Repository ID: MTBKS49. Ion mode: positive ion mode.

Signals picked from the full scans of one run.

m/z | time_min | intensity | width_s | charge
421.181 | 6.32 | 4.7e1 | 3 | -
410.985 | 6.32 | 4.2e1 | 4 | -
431.068 | 6.32 | 3.7e1 | 5 | -
191.142 | 6.33 | 1.2e2 | 4 | 1
133.101 | 6.33 | 4.2e1 | 4 | -
631.277 | 6.33 | 1.4e2 | 4 | 1
191.144 | 6.33 | 1.3e2 | 4 | 1
141.961 | 6.33 | 6.9e1 | 7 | -
410.993 | 6.33 | 4.2e1 | 6 | -
177.057 | 6.33 | 4.1e1 | 5 | -
186.980 | 6.36 | 7.2e1 | 4 | -
554.221 | 6.36 | 3.8e1 | 5 | -
156.992 | 6.38 | 3.7e1 | 8 | -
679.304 | 6.39 | 9.9e1 | 4 | -
114.959 | 6.39 | 4.7e1 | 16 | -
140.991 | 6.41 | 9.1e1 | 9 | -
186.975 | 6.41 | 8.6e1 | 4 | -
615.121 | 6.44 | 4.0e1 | 4 | 1
559.198 | 6.46 | 7.7e1 | 5 | 1
141.960 | 6.48 | 7.1e1 | 16 | -
649.287 | 6.51 | 6.4e1 | 3 | 1
139.986 | 6.54 | 6.7e1 | 5 | -
100.959 | 6.54 | 3.5e1 | 12 | -
128.954 | 6.54 | 3.5e1 | 3 | -
186.982 | 6.57 | 5.8e1 | 5 | -
163.111 | 6.57 | 3.7e1 | 4 | -
179.107 | 6.58 | 4.9e1 | 3 | -
619.276 | 6.63 | 4.3e1 | 3 | -
695.257 | 6.64 | 4.1e1 | 4 | -
422.176 | 6.65 | 4.5e1 | 2 | -
495.222 | 6.65 | 8.1e1 | 5 | -
647.272 | 6.65 | 5.3e1 | 4 | -
114.960 | 6.65 | 4.7e1 | 13 | -
142.991 | 6.66 | 4.5e1 | 7 | -
130.969 | 6.66 | 3.5e1 | 9 | -
493.085 | 6.67 | 7.6e1 | 4 | -
335.062 | 6.67 | 3.9e1 | 5 | -
114.956 | 6.69 | 4.7e1 | 10 | -
140.994 | 6.73 | 8.8e1 | 25 | -
186.973 | 6.76 | 8.8e1 | 11 | -
141.957 | 6.77 | 6.5e1 | 6 | -
111.520 | 6.77 | 3.4e1 | 3 | -
693.270 | 6.82 | 3.6e1 | 4 | -
133.933 | 6.82 | 3.5e1 | 7 | -
633.254 | 6.85 | 1.2e2 | 4 | 1
449.097 | 6.87 | 4.1e1 | 4 | -
304.981 | 6.87 | 4.1e1 | 3 | -
114.959 | 6.88 | 4.6e1 | 27 | -
579.160 | 6.90 | 4.9e1 | 5 | -
140.992 | 6.91 | 9.1e1 | 4 | -
128.952 | 6.95 | 3.6e1 | 42 | -
140.997 | 6.97 | 7.2e1 | 6 | -
149.024 | 7.04 | 4.4e1 | 77 | -
581.161 | 7.04 | 4.3e1 | 3 | -
321.201 | 7.04 | 3.6e1 | 4 | -
108.963 | 7.04 | 3.5e1 | 34 | -
186.978 | 7.05 | 8.0e1 | 13 | -
579.157 | 7.05 | 6.8e1 | 6 | -
882.395 | 7.08 | 4.3e1 | 6 | -
164.045 | 7.09 | 4.5e1 | 3 | -
140.993 | 7.10 | 9.5e1 | 26 | -
600.296 | 7.17 | 7.7e1 | 6 | -
137.965 | 7.17 | 7.3e1 | 213 | -
581.221 | 7.18 | 5.7e1 | 5 | -
147.934 | 7.21 | 9.3e1 | 134 | -
111.520 | 7.21 | 3.6e1 | 6 | -
209.118 | 7.22 | 4.6e1 | 4 | -
141.960 | 7.23 | 6.4e1 | 22 | -
114.960 | 7.23 | 3.6e1 | 11 | -
186.978 | 7.25 | 7.7e1 | 5 | -
178.991 | 7.31 | 6.1e1 | 59 | -
364.013 | 7.31 | 4.8e1 | 5 | -
231.047 | 7.32 | 3.6e1 | 5 | -
435.114 | 7.33 | 1.3e2 | 6 | 1
322.989 | 7.33 | 1.0e2 | 5 | -
324.987 | 7.33 | 5.3e1 | 5 | -
149.024 | 7.36 | 4.7e1 | 28 | -
177.054 | 7.39 | 6.3e1 | 90 | -
133.976 | 7.40 | 6.0e1 | 63 | -
133.931 | 7.41 | 3.5e1 | 19 | -
158.962 | 7.42 | 9.1e1 | 49 | -
178.988 | 7.44 | 4.7e1 | 4 | -
100.960 | 7.44 | 4.2e1 | 9 | -
142.988 | 7.45 | 4.9e1 | 6 | -
221.174 | 7.48 | 1.5e2 | 5 | 1
661.257 | 7.48 | 3.7e1 | 2 | 1
140.993 | 7.52 | 9.2e1 | 6 | -
284.961 | 7.52 | 5.2e1 | 5 | -
220.082 | 7.52 | 4.9e1 | 4 | -
184.984 | 7.53 | 1.3e2 | 6 | 1
141.985 | 7.53 | 3.5e1 | 10 | -
178.991 | 7.59 | 5.0e1 | 8 | -
142.988 | 7.59 | 5.5e1 | 5 | -
114.959 | 7.59 | 4.4e1 | 24 | -
133.934 | 7.59 | 3.7e1 | 10 | -
297.078 | 7.59 | 3.5e1 | 3 | -
846.339 | 7.60 | 4.9e1 | 6 | 1
227.125 | 7.61 | 7.4e1 | 4 | -
140.953 | 7.64 | 1.1e2 | 154 | -
100.957 | 7.64 | 3.7e1 | 12 | -
141.960 | 7.65 | 6.0e1 | 14 | -
313.198 | 7.68 | 4.2e1 | 5 | -
186.978 | 7.70 | 8.4e1 | 20 | -
142.989 | 7.70 | 3.5e1 | 3 | -
182.962 | 7.73 | 6.7e1 | 89 | -
562.141 | 7.75 | 4.3e1 | 8 | -
140.997 | 7.77 | 6.4e1 | 5 | -
119.962 | 7.78 | 3.8e1 | 7 | -
408.989 | 7.80 | 9.0e1 | 9 | -
141.958 | 7.80 | 5.5e1 | 5 | -
142.992 | 7.80 | 4.0e1 | 8 | -
133.932 | 7.81 | 3.8e1 | 27 | -
521.134 | 7.86 | 3.8e1 | 4 | -
177.055 | 7.86 | 6.3e1 | 32 | 1
142.989 | 7.90 | 4.6e1 | 14 | -
178.990 | 7.91 | 5.7e1 | 26 | -
186.983 | 7.91 | 6.2e1 | 4 | -
114.960 | 7.98 | 4.0e1 | 10 | -
141.984 | 7.99 | 3.6e1 | 9 | -
408.990 | 8.01 | 1.5e2 | 9 | -
447.189 | 8.01 | 3.5e1 | 6 | -
335.057 | 8.02 | 7.5e1 | 10 | -
317.050 | 8.02 | 6.4e1 | 11 | -
482.220 | 8.02 | 6.3e1 | 8 | -
114.956 | 8.05 | 3.9e1 | 7 | -
139.989 | 8.06 | 6.7e1 | 4 | -
140.995 | 8.08 | 1.0e2 | 47 | -
147.934 | 8.14 | 9.9e1 | 50 | -
141.958 | 8.15 | 5.2e1 | 26 | -
111.520 | 8.15 | 3.8e1 | 7 | -
158.963 | 8.16 | 7.9e1 | 26 | -
140.955 | 8.18 | 1.0e2 | 6 | -
141.983 | 8.19 | 3.9e1 | 7 | -
443.269 | 8.19 | 3.8e1 | 5 | -
149.024 | 8.20 | 4.8e1 | 34 | -
186.976 | 8.22 | 7.6e1 | 11 | -
228.192 | 8.22 | 5.0e1 | 4 | -
114.959 | 8.22 | 4.9e1 | 5 | -
139.988 | 8.24 | 7.4e1 | 180 | -
481.227 | 8.24 | 4.1e1 | 8 | -
158.155 | 8.29 | 3.6e1 | 7 | -
234.098 | 8.30 | 1.5e2 | 11 | 1
181.122 | 8.30 | 4.4e1 | 8 | -
186.979 | 8.31 | 6.6e1 | 4 | -
465.683 | 8.31 | 4.1e1 | 10 | 2
147.933 | 8.34 | 8.4e1 | 8 | -
178.991 | 8.36 | 5.3e1 | 50 | -
141.983 | 8.36 | 3.4e1 | 5 | -
281.170 | 8.37 | 6.9e1 | 10 | -
158.960 | 8.38 | 6.2e1 | 5 | -
243.886 | 8.38 | 3.4e1 | 19 | -
177.056 | 8.40 | 6.4e1 | 7 | -
149.021 | 8.41 | 4.4e1 | 5 | -
297.082 | 8.41 | 3.8e1 | 18 | -
182.962 | 8.41 | 6.8e1 | 29 | -
100.960 | 8.42 | 4.4e1 | 8 | -
187.928 | 8.42 | 3.6e1 | 12 | -
114.958 | 8.45 | 4.1e1 | 25 | -
142.991 | 8.46 | 4.3e1 | 10 | -
140.953 | 8.47 | 1.0e2 | 24 | -
141.958 | 8.50 | 4.5e1 | 5 | -
141.961 | 8.55 | 5.2e1 | 7 | -
221.175 | 8.58 | 5.9e1 | 10 | -
100.960 | 8.58 | 4.2e1 | 9 | -
236.164 | 8.58 | 4.1e1 | 9 | -
182.963 | 8.61 | 6.6e1 | 11 | -
177.054 | 8.61 | 5.8e1 | 16 | -
186.980 | 8.63 | 6.7e1 | 13 | -
149.024 | 8.63 | 4.9e1 | 20 | -
142.989 | 8.64 | 4.4e1 | 2 | -
158.962 | 8.67 | 6.4e1 | 50 | -
101.072 | 8.69 | 3.8e1 | 25 | -
140.953 | 8.72 | 9.6e1 | 30 | -
182.962 | 8.73 | 6.8e1 | 53 | -
111.520 | 8.74 | 4.1e1 | 10 | -
288.288 | 8.77 | 6.3e1 | 10 | -
142.988 | 8.77 | 5.0e1 | 5 | -
149.027 | 8.77 | 4.5e1 | 3 | -
119.959 | 8.78 | 3.5e1 | 14 | -
147.934 | 8.79 | 9.2e1 | 13 | -
177.054 | 8.79 | 5.6e1 | 3 | -
182.964 | 8.79 | 6.6e1 | 4 | -
140.993 | 8.80 | 9.1e1 | 8 | -
114.961 | 8.83 | 3.5e1 | 8 | -
133.976 | 8.85 | 6.3e1 | 59 | -
141.986 | 8.85 | 4.3e1 | 4 | -
114.957 | 8.87 | 3.5e1 | 3 | -
125.966 | 8.88 | 5.8e1 | 61 | -
243.884 | 8.90 | 4.2e1 | 21 | -
297.081 | 8.94 | 3.8e1 | 5 | -
140.997 | 8.95 | 8.4e1 | 7 | -
141.957 | 8.96 | 4.7e1 | 9 | -
177.054 | 8.97 | 1.4e2 | 18 | -
113.966 | 8.98 | 4.6e1 | 6 | -
149.024 | 9.00 | 1.0e2 | 19 | -
111.520 | 9.00 | 6.3e1 | 4 | -
178.991 | 9.00 | 5.4e1 | 15 | -
112.518 | 9.00 | 3.9e1 | 4 | -
140.992 | 9.01 | 9.6e1 | 7 | -
133.932 | 9.01 | 3.5e1 | 35 | -
